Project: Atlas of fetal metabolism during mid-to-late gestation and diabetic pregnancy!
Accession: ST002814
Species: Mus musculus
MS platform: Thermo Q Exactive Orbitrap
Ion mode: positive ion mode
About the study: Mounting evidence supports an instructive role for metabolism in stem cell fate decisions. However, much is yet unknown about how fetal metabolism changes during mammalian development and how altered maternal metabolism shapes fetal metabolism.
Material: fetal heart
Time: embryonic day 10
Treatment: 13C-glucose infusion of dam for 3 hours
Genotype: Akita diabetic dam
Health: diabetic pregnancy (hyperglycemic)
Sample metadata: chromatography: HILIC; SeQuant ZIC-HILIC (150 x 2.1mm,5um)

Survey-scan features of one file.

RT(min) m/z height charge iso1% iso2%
4.31 251.129 5.8e4 - - -
4.31 137.124 4.9e4 - - -
4.31 319.096 4.6e4 - - -
4.31 137.086 4.2e4 - - -
4.31 183.042 3.7e4 - - -
4.31 129.103 3.3e4 - - -
4.31 226.106 3.0e4 - - -
4.31 255.135 2.9e4 - - -
4.31 291.191 2.8e4 - - -
4.31 154.128 2.4e4 - - -
4.31 450.191 2.3e4 - - -
4.31 312.182 2.2e4 - - -
4.31 306.254 2.1e4 - - -
4.31 173.100 1.6e4 - - -
4.36 132.118 9.8e4 - - -
4.36 137.099 8.1e4 - - -
4.36 166.050 5.9e4 - - -
4.36 71.050 4.5e4 - - -
4.36 103.051 3.4e4 - - -
4.36 391.156 3.4e4 - - -
4.36 169.061 3.3e4 - - -
4.36 293.153 2.6e4 - - -
4.36 201.087 1.8e4 - - -
4.36 341.014 1.7e4 - - -
4.41 120.102 1.3e5 - - -
4.41 411.238 1.1e5 - - -
4.41 442.245 7.4e4 - - -
4.41 168.033 5.3e4 - - -
4.41 261.121 3.9e4 - - -
4.41 273.181 3.1e4 - - -
4.41 133.080 2.8e4 - - -
4.41 330.060 2.6e4 - - -
4.41 595.155 2.6e4 - - -
4.41 556.294 2.6e4 - - -
4.41 90.092 2.2e4 - - -
4.46 132.085 1.9e5 - - -
4.46 217.118 1.3e5 - - -
4.46 132.096 1.3e5 - - -
4.46 384.068 7.9e4 - - -
4.46 117.139 7.4e4 - - -
4.46 372.149 6.7e4 - - -
4.46 212.061 6.7e4 - - -
4.46 200.176 6.4e4 - - -
4.46 132.094 5.5e4 - - -
4.46 164.038 5.4e4 - - -
4.46 487.222 4.5e4 - - -
4.46 366.193 2.6e4 - - -
4.46 175.108 2.3e4 - - -
4.46 516.209 2.1e4 - - -
4.46 297.145 2.1e4 - - -
4.46 231.170 2.0e4 - - -
4.51 573.174 1.2e5 1 23 -
4.51 331.223 5.7e4 - - -
4.51 183.186 5.7e4 - - -
4.51 350.144 3.3e4 - - -
4.51 110.035 3.2e4 - - -
4.51 159.028 3.2e4 - - -
4.51 440.063 2.9e4 - - -
4.51 263.036 2.9e4 - - -
4.51 173.129 2.7e4 - - -
4.51 176.066 2.7e4 - - -
4.51 365.096 2.6e4 - - -
4.51 314.136 2.4e4 - - -
4.51 231.108 2.1e4 - - -
4.56 204.158 2.1e5 1 13 -
4.56 204.131 1.6e5 - - -
4.56 124.087 1.1e5 - - -
4.56 76.076 7.7e4 - - -
4.56 192.065 6.1e4 - - -
4.56 382.200 4.9e4 - - -
4.56 231.074 4.8e4 - - -
4.56 127.123 4.6e4 - - -
4.56 256.097 2.6e4 - - -
4.56 132.965 2.1e4 - - -
4.56 317.207 1.7e4 - - -
4.62 204.133 2.1e5 - - -
4.62 201.196 1.7e5 - - -
4.62 132.097 1.6e5 - - -
4.62 205.121 1.1e5 - - -
4.62 132.106 1.0e5 - - -
4.62 204.136 8.8e4 - - -
4.62 204.165 7.8e4 - - -
4.62 168.040 6.8e4 - - -
4.62 204.139 6.7e4 - - -
4.62 204.148 4.4e4 - - -
4.62 420.180 3.8e4 - - -
4.62 132.091 3.6e4 - - -
4.62 236.073 3.5e4 - - -
4.62 203.103 3.4e4 - - -
4.62 277.062 2.8e4 - - -
4.62 285.181 2.7e4 - - -
4.62 376.233 2.5e4 - - -
4.62 185.067 2.1e4 - - -
4.62 300.201 1.9e4 - - -
4.67 259.104 1.3e5 - - -
4.67 85.028 9.4e4 - - -
4.67 168.077 8.0e4 - - -
4.67 210.124 8.0e4 - - -
4.67 261.088 7.0e4 - - -
4.67 132.082 6.7e4 - - -
